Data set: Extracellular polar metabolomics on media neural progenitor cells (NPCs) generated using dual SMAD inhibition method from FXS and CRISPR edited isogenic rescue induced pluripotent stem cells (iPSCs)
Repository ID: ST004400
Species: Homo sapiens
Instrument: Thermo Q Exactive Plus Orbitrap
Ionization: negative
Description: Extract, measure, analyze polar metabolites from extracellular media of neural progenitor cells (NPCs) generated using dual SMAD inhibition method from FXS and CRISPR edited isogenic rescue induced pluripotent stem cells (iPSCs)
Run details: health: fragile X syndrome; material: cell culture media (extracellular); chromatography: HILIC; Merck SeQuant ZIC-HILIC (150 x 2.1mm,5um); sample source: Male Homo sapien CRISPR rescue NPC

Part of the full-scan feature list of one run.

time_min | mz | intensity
6.06 | 167.082 | 1.1e5
6.06 | 183.077 | 1.1e5
6.06 | 234.077 | 1.1e5
6.06 | 155.082 | 1.0e5
6.06 | 220.061 | 9.0e4
6.06 | 299.066 | 8.6e4
6.06 | 114.935 | 8.5e4
6.08 | 168.066 | 2.5e5
6.08 | 110.974 | 2.0e5
6.08 | 102.018 | 1.2e5
6.09 | 491.030 | 2.8e5
6.09 | 568.012 | 9.5e4
6.11 | 134.041 | 4.4e5
6.11 | 115.075 | 2.5e5
6.11 | 205.159 | 1.3e5
6.13 | 118.903 | 1.2e5
6.13 | 161.038 | 1.2e5
6.13 | 189.066 | 1.1e5
6.13 | 141.055 | 9.9e4
6.13 | 152.045 | 8.3e4
6.15 | 122.060 | 4.6e5
6.15 | 116.927 | 4.2e5
6.15 | 138.055 | 3.3e5
6.15 | 178.050 | 2.0e5
6.15 | 108.995 | 1.8e5
6.15 | 174.022 | 1.7e5
6.15 | 137.060 | 1.7e5
6.15 | 133.997 | 1.5e5
6.15 | 207.077 | 1.5e5
6.15 | 218.103 | 1.3e5
6.15 | 146.024 | 1.2e5
6.15 | 91.039 | 1.1e5
6.15 | 163.039 | 1.1e5
6.15 | 219.077 | 1.0e5
6.15 | 139.003 | 9.0e4
6.15 | 103.998 | 8.9e4
6.15 | 143.070 | 8.2e4
6.18 | 124.970 | 2.0e5
6.18 | 118.021 | 1.3e5
6.18 | 134.017 | 1.1e5
